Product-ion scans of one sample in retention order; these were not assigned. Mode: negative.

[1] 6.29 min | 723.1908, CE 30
- minor (5-20%): 101.0242 125.0240 161.0456 179.0561 235.0825
- major (20-50%): 278.2206 279.2239 415.1473 416.1485 417.1528
- dominant (>50%): 277.2182 397.1349 398.1391 399.1416

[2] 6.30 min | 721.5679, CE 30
- trace (<5%): 101.0241 113.0239 119.0346 143.0345 161.0455 253.0932 287.0771 305.0877
- minor (5-20%): 125.0241 179.0562 235.0820
- major (20-50%): 415.1464
- dominant (>50%): 277.2176 397.1358

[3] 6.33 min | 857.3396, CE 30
- major (20-50%): 397.1364
- dominant (>50%): 112.9853 180.9725

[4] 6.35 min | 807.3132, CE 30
- dominant (>50%): 100.9331 130.9438

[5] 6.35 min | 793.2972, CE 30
- trace (<5%): 116.9907
- dominant (>50%): 116.9281

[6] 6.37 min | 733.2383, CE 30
- minor (5-20%): 586.1694 601.1880 687.2278 689.2508
- dominant (>50%): 614.2045 733.2385

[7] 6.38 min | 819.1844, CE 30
- trace (<5%): 593.4104
- minor (5-20%): 569.1705 757.1398
- dominant (>50%): 100.9334 130.9438

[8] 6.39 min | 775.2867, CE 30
- major (20-50%): 116.9291 387.1667 729.2796 739.2617
- dominant (>50%): 775.2914

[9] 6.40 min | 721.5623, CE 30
- trace (<5%): 101.0239 113.0240 119.0344 125.0241 143.0346 161.0451 253.0926 287.0774 305.0878
- minor (5-20%): 179.0560 235.0824
- major (20-50%): 415.1463
- dominant (>50%): 277.2174 397.1358

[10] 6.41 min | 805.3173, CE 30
- dominant (>50%): 116.9277 128.9495

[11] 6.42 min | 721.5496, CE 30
- trace (<5%): 101.0240 113.0244 119.0346 125.0240 143.0349 161.0455 287.0778 305.0880
- minor (5-20%): 179.0557 235.0824
- major (20-50%): 415.1467
- dominant (>50%): 277.2175 397.1359

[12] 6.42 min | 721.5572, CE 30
- trace (<5%): 101.0238 113.0241 119.0347 143.0345 161.0454 287.0787 305.0885 397.2589
- minor (5-20%): 125.0239 179.0558 235.0819
- major (20-50%): 415.1462
- dominant (>50%): 277.2173 397.1358

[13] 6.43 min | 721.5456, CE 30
- trace (<5%): 101.0240 113.0240 119.0345 125.0238 143.0342 161.0450 253.0926 305.0883 397.2574
- minor (5-20%): 179.0557 235.0821
- major (20-50%): 415.1464
- dominant (>50%): 277.2175 397.1357

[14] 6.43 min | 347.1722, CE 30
- dominant (>50%): 217.0711 301.1668

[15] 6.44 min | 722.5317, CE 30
- trace (<5%): 101.0243 180.0590
- minor (5-20%): 119.0350 161.0450 179.0565 235.0831 287.0781 305.0887
- major (20-50%): 277.2172 278.2202 415.1465 416.1504
- dominant (>50%): 397.1358 398.1399

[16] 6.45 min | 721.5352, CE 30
- trace (<5%): 101.0239 119.0341 125.0236 161.0450 287.0786 305.0883
- minor (5-20%): 179.0560 235.0825
- major (20-50%): 277.2175 415.1464
- dominant (>50%): 397.1357

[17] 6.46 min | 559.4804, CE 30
- trace (<5%): 277.3243
- minor (5-20%): 253.0931
- dominant (>50%): 277.2176

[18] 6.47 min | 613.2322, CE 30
- minor (5-20%): 335.8886
- major (20-50%): 184.9536 298.9865
- dominant (>50%): 100.9332 116.9277 435.1869

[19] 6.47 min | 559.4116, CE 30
- minor (5-20%): 253.0930
- dominant (>50%): 277.2174

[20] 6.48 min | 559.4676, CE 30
- minor (5-20%): 253.0927
- dominant (>50%): 277.2174

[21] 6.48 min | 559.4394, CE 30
- minor (5-20%): 253.0931
- dominant (>50%): 277.2175

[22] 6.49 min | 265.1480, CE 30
- major (20-50%): 129.2173
- dominant (>50%): 265.1505

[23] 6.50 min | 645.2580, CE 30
- dominant (>50%): 100.9331 130.9437

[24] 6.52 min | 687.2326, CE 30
- trace (<5%): 497.1808
- minor (5-20%): 554.1812 642.2315 643.2444
- major (20-50%): 641.2296 687.2325
- dominant (>50%): 540.1660 555.1906

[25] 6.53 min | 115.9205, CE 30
- dominant (>50%): 100.4531

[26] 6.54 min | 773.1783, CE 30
- minor (5-20%): 455.9857
- dominant (>50%): 100.9332 130.9433

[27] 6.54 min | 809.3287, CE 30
- trace (<5%): 341.9462
- major (20-50%): 100.9337
- dominant (>50%): 130.9433

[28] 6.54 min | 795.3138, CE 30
- dominant (>50%): 116.9278

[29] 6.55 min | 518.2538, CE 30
- dominant (>50%): 152.9953

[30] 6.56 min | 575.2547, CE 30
- trace (<5%): 175.9746
- minor (5-20%): 125.0234 164.9860 225.0086
- dominant (>50%): 575.2542

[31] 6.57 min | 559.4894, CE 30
- minor (5-20%): 253.0928
- dominant (>50%): 277.2176

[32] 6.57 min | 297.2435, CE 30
- dominant (>50%): 183.0122 197.0303 297.2439

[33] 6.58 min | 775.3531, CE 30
- dominant (>50%): 100.9328 130.9432 660.1935

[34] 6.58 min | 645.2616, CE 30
- minor (5-20%): 233.7823
- dominant (>50%): 100.9333 130.9441

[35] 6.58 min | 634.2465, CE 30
- dominant (>50%): 116.9282

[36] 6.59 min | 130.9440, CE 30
- dominant (>50%): 100.9336

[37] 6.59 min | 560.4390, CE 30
- trace (<5%): 278.3162
- minor (5-20%): 253.0926 254.0966
- dominant (>50%): 277.2176 278.2208

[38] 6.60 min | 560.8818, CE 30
- minor (5-20%): 253.0923 254.0954 255.0960
- dominant (>50%): 277.2176 278.2206 279.2245

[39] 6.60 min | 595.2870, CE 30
- dominant (>50%): 527.2885

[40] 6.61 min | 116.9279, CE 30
- dominant (>50%): 100.9264

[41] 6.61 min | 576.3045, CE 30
- dominant (>50%): 576.2571

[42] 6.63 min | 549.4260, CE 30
- dominant (>50%): 277.2170

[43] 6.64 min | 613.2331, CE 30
- major (20-50%): 166.9458 167.9525 208.9531 277.2169 298.9853 361.1447 387.1635 577.2094
- dominant (>50%): 100.9338 116.9280 435.1873

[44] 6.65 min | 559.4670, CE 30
- minor (5-20%): 253.0928
- dominant (>50%): 277.2174

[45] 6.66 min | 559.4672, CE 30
- minor (5-20%): 253.0931
- dominant (>50%): 277.2174

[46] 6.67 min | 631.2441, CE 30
- dominant (>50%): 116.9283

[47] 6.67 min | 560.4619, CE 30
- trace (<5%): 278.3314
- minor (5-20%): 253.0925 254.0964
- dominant (>50%): 277.2179 278.2208

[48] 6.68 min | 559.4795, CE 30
- minor (5-20%): 253.0932
- dominant (>50%): 277.2176

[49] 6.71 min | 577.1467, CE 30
- trace (<5%): 134.9757
- minor (5-20%): 122.9756 125.0246 148.9907 152.9858 182.9974 206.9972 243.0183 277.2173
- major (20-50%): 164.9860 299.0442
- dominant (>50%): 225.0074

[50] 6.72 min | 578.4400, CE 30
- trace (<5%): 134.9757 277.2166
- minor (5-20%): 125.0241 148.9912 152.9864 182.9965 206.9972 243.0177 278.2211 299.0461 300.0471
- major (20-50%): 164.9857 226.0104
- dominant (>50%): 225.0077

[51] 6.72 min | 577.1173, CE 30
- trace (<5%): 122.9754 134.9755 182.9969
- minor (5-20%): 125.0240 148.9910 152.9861 206.9967 243.0179 277.2174
- major (20-50%): 164.9862 299.0444
- dominant (>50%): 225.0075

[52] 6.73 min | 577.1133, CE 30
- trace (<5%): 122.9754 134.9755
- minor (5-20%): 125.0242 148.9911 152.9861 182.9966 206.9969 243.0179 277.2172
- major (20-50%): 164.9860 299.0443
- dominant (>50%): 225.0074

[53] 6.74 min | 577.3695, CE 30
- trace (<5%): 122.9753 134.9757 182.9971
- minor (5-20%): 125.0243 148.9908 152.9858 206.9968 243.0179 277.2174
- major (20-50%): 164.9860 299.0442
- dominant (>50%): 225.0075

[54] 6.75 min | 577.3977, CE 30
- trace (<5%): 122.9754 134.9757
- minor (5-20%): 125.0239 148.9913 152.9860 182.9968 206.9969 243.0181 277.2175
- major (20-50%): 164.9861 299.0442
- dominant (>50%): 225.0075

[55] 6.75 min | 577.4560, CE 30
- trace (<5%): 122.9755 134.9754
- minor (5-20%): 125.0241 148.9910 152.9859 182.9966 206.9971 243.0182 277.2175
- major (20-50%): 164.9859 299.0445
- dominant (>50%): 225.0074

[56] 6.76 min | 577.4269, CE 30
- trace (<5%): 122.9751 134.9751 182.9967 577.4256
- minor (5-20%): 125.0239 148.9910 152.9860 206.9967 243.0181 277.2176
- major (20-50%): 164.9859 299.0450
- dominant (>50%): 225.0075

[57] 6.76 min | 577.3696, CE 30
- trace (<5%): 122.9753
- minor (5-20%): 125.0241 148.9911 152.9859 182.9969 206.9964 243.0184 277.2176
- major (20-50%): 164.9860 299.0446
- dominant (>50%): 225.0074

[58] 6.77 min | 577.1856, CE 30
- trace (<5%): 122.9754 134.9755 182.9970
- minor (5-20%): 125.0240 148.9910 152.9859 206.9967 243.0178 277.2175
- major (20-50%): 164.9859 299.0445
- dominant (>50%): 225.0075

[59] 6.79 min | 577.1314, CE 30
- trace (<5%): 122.9752 134.9751
- minor (5-20%): 125.0240 148.9911 152.9860 182.9966 206.9967 243.0180 277.2175 577.1351
- major (20-50%): 164.9859 299.0446
- dominant (>50%): 225.0074

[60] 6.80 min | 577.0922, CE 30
- trace (<5%): 122.9753 134.9754
- minor (5-20%): 125.0239 148.9911 152.9861 182.9975 206.9970 243.0180 277.2171
- major (20-50%): 164.9860 299.0438
- dominant (>50%): 225.0074

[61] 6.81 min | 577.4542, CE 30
- trace (<5%): 134.9751 225.1012
- minor (5-20%): 122.9755 125.0241 148.9909 152.9858 182.9966 206.9969 243.0181 277.2174
- major (20-50%): 164.9860 299.0443
- dominant (>50%): 225.0075

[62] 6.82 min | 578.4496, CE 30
- minor (5-20%): 125.0240 148.9911 152.9861 182.9968 206.9966 243.0174 277.2156 278.2198 299.0444 300.0480 578.4462
- major (20-50%): 164.9857 226.0110
- dominant (>50%): 225.0076

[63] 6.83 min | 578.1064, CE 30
- trace (<5%): 125.0244 165.9895 578.1038
- minor (5-20%): 148.9901 152.9858 182.9964 206.9970 243.0179 278.2214 299.0453 300.0475
- major (20-50%): 164.9860 226.0101
- dominant (>50%): 225.0075

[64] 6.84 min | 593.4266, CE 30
- trace (<5%): 153.0681 259.0232
- minor (5-20%): 223.0015
- major (20-50%): 241.0119 315.0492
- dominant (>50%): 152.9956 277.2174

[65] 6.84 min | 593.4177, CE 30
- trace (<5%): 171.0062
- minor (5-20%): 223.0013
- major (20-50%): 241.0119 315.0487
- dominant (>50%): 152.9954 277.2173

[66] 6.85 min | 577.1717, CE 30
- trace (<5%): 122.9751 134.9755 182.9969
- minor (5-20%): 125.0241 148.9911 152.9857 206.9967 243.0181 277.2172 577.1703
- major (20-50%): 164.9859 299.0444
- dominant (>50%): 225.0074

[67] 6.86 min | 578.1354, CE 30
- minor (5-20%): 122.9753 125.0238 148.9905 152.9863 165.9883 206.9973 243.0183 277.2170 278.2221 299.0446 300.0473
- major (20-50%): 164.9859 226.0107
- dominant (>50%): 225.0072

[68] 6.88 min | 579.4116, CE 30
- minor (5-20%): 125.0234 154.9810 164.9856 166.9850 206.9975 208.9930 245.0131 277.2177 300.0469 579.4161
- major (20-50%): 225.0077 226.0107 301.0426
- dominant (>50%): 227.0056

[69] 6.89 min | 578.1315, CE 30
- minor (5-20%): 125.0238 148.9909 152.9859 165.9897 206.9963 243.0191 277.2176 278.2214 300.0470
- major (20-50%): 164.9858 226.0105 299.0444
- dominant (>50%): 225.0075

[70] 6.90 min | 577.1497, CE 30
- trace (<5%): 134.9757
- minor (5-20%): 125.0242 148.9907 152.9861 206.9969 225.0998 243.0179 277.2175
- major (20-50%): 164.9858 299.0445
- dominant (>50%): 225.0074

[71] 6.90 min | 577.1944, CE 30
- trace (<5%): 122.9752 134.9758 243.0182
- minor (5-20%): 125.0240 148.9912 152.9860 206.9969 225.0976 277.2169
- major (20-50%): 164.9859 299.0443
- dominant (>50%): 225.0073

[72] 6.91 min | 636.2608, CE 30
- major (20-50%): 578.2744
- dominant (>50%): 116.9283

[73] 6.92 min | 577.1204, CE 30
- trace (<5%): 134.9758
- minor (5-20%): 125.0239 148.9908 152.9859 206.9963 277.2174 577.1146
- major (20-50%): 164.9861 299.0443
- dominant (>50%): 225.0073

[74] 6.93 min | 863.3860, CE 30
- minor (5-20%): 173.0463 178.0252 179.0353 483.3074
- major (20-50%): 863.3884
- dominant (>50%): 701.3571

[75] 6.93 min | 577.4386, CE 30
- minor (5-20%): 125.0243 134.9758 148.9914 152.9861 206.9970 277.2173 577.4454
- major (20-50%): 164.9860 299.0446
- dominant (>50%): 225.0076

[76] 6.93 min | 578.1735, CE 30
- minor (5-20%): 122.9758 125.0244 148.9908 152.9860 206.9971 278.2209 300.0461
- major (20-50%): 164.9857 226.0106 299.0446
- dominant (>50%): 225.0075

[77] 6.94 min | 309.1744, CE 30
- major (20-50%): 122.9752
- dominant (>50%): 309.1755

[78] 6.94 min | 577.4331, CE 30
- minor (5-20%): 125.0241 134.9753 148.9909 152.9859 206.9966 277.2172
- major (20-50%): 164.9862 299.0444
- dominant (>50%): 225.0073

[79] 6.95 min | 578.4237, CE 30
- minor (5-20%): 125.0231 134.9754 148.9908 152.9862 165.9892 206.9965 277.2184 278.2207 300.0475
- major (20-50%): 164.9863 226.0111 299.0433 578.4313
- dominant (>50%): 225.0076

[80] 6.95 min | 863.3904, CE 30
- minor (5-20%): 173.0462 179.0347 335.0762 351.0795 527.3013 863.3890
- dominant (>50%): 701.3544

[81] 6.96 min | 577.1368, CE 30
- trace (<5%): 134.9754 225.0964
- minor (5-20%): 125.0240 148.9910 152.9860 206.9975 277.2169
- major (20-50%): 164.9859 299.0449 577.1403
- dominant (>50%): 225.0074

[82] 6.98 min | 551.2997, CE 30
- dominant (>50%): 440.8257

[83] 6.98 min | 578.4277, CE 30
- minor (5-20%): 125.0233 148.9918 152.9857 165.9900 206.9964 278.2204 300.0473
- major (20-50%): 164.9858 226.0104 299.0447 578.4301
- dominant (>50%): 225.0075

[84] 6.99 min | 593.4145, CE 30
- minor (5-20%): 413.2110
- major (20-50%): 241.0120 315.0490
- dominant (>50%): 152.9954 277.2177

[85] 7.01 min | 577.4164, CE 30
- trace (<5%): 122.9753 225.0943
- minor (5-20%): 125.0236 134.9744 148.9912 152.9857 206.9969 277.2167
- major (20-50%): 164.9858 299.0443
- dominant (>50%): 225.0074

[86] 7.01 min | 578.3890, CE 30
- minor (5-20%): 125.0241 134.9760 148.9910 152.9862 165.9871 206.9965 277.2175 278.2201 300.0471 578.3945
- major (20-50%): 164.9862 226.0099 299.0439
- dominant (>50%): 225.0081

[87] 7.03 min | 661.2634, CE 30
- minor (5-20%): 152.9937 241.0132 277.2190 315.0475 413.2121
- dominant (>50%): 593.2758

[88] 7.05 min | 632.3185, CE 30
- dominant (>50%): 112.9848

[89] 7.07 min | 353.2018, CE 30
- dominant (>50%): 353.2002

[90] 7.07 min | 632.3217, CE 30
- dominant (>50%): 112.9858

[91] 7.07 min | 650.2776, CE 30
- dominant (>50%): 100.9333 130.9437

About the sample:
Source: Ipomoea batatas
Acquired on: Shimadzu LCMS-9030
Method: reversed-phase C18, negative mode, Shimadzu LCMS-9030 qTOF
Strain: Blesbok
Extract: 80% methanol
Material: leaves
This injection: chromatography: Reversed phase; Shim pack Velox C18 (100 x 2.1 mm, 2.7 um); sample source: leaves Biological Replication
Dataset: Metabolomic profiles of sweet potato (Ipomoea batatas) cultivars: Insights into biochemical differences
